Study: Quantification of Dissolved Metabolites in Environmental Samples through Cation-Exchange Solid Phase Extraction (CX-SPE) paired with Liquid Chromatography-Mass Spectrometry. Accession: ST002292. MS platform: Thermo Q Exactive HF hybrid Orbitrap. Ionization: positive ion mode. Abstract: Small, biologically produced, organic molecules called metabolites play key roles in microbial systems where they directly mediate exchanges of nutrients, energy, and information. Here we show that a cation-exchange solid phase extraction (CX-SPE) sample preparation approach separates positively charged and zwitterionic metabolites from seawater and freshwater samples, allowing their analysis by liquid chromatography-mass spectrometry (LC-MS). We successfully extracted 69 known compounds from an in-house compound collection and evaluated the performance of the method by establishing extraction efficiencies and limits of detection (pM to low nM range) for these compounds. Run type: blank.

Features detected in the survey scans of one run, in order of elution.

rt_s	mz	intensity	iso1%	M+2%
116	438.179	2.2e4	-	-
117	341.104	9.7e4	-	-
117	125.060	8.8e4	-	-
117	667.161	7.2e4	-	-
117	253.148	5.3e4	-	-
117	169.134	3.7e4	-	-
117	202.217	3.6e4	-	-
117	202.086	3.2e4	-	-
117	226.053	2.6e4	-	-
117	120.066	2.6e4	-	-
118	124.112	6.6e4	-	-
118	289.121	4.4e4	-	-
118	120.081	3.4e4	-	-
118	199.097	3.3e4	-	-
118	153.077	2.6e4	-	-
118	410.183	2.4e4	-	-
118	195.088	2.2e4	-	-
119	148.076	9.9e4	-	-
119	336.181	8.3e4	-	-
119	125.096	8.3e4	-	-
119	397.974	6.6e4	-	-
119	343.295	6.4e4	-	-
119	107.086	6.3e4	-	-
119	241.155	5.9e4	-	-
119	222.113	5.8e4	-	-
119	224.186	5.2e4	-	-
119	202.144	4.7e4	-	-
119	260.959	4.3e4	-	-
119	330.094	3.2e4	-	-
119	163.123	3.1e4	-	-
119	316.176	2.9e4	-	-
119	298.176	2.9e4	-	-
119	148.112	2.7e4	-	-
119	109.065	2.7e4	-	-
119	252.123	2.7e4	-	-
119	138.969	2.1e4	-	-
120	288.083	1.1e5	-	-
120	285.181	1.0e5	-	-
120	269.035	9.7e4	-	-
120	185.117	7.1e4	-	-
120	466.982	5.0e4	-	-
120	192.102	4.4e4	-	-
120	446.260	4.1e4	-	-
120	394.234	3.7e4	-	-
120	680.480	2.9e4	-	-
120	227.312	2.8e4	-	-
120	355.102	2.8e4	-	-
120	512.503	2.8e4	-	-
120	151.091	2.7e4	-	-
121	248.186	1.0e5	-	-
121	301.115	9.9e4	-	-
121	284.207	5.2e4	-	-
121	130.065	3.3e4	-	-
121	226.090	3.2e4	-	-
122	85.065	3.6e4	-	-
122	208.079	2.6e4	-	-
123	195.113	2.7e4	-	-
123	156.077	2.6e4	-	-
124	172.133	9.6e4	-	-
124	177.102	4.3e4	-	-
124	171.102	4.0e4	-	-
125	296.141	4.5e4	-	-
125	274.201	3.6e4	-	-
126	157.083	5.6e4	-	-
126	152.128	4.8e4	-	-
126	154.050	4.7e4	-	-
126	332.254	4.5e4	-	-
126	324.077	4.3e4	-	-
126	179.118	3.7e4	-	-
126	137.107	3.3e4	-	-
126	175.087	2.6e4	-	-
126	256.191	2.5e4	-	-
126	224.100	2.2e4	-	-
127	135.102	7.7e4	-	-
127	402.234	5.2e4	37	-
127	206.081	4.7e4	-	-
127	174.091	4.7e4	-	-
127	340.259	4.4e4	-	-
127	274.212	4.4e4	-	-
127	160.133	3.8e4	-	-
127	170.154	2.9e4	-	-
127	484.058	2.6e4	-	-
127	261.217	2.3e4	-	-
127	110.097	2.0e4	-	-
128	271.996	6.3e4	-	-
128	453.344	4.8e4	-	-
128	653.146	4.6e4	-	-
128	128.071	2.7e4	-	-
128	204.102	2.4e4	-	-
129	230.970	9.8e4	-	-
129	442.058	8.3e4	-	-
129	143.118	8.0e4	-	-
129	133.086	6.5e4	-	-
129	177.113	4.2e4	-	-
129	175.098	2.5e4	-	-
130	165.102	9.0e4	-	-
130	128.107	7.7e4	-	-
130	244.264	2.8e4	-	-
130	313.143	2.2e4	-	-
131	145.076	7.3e4	-	-
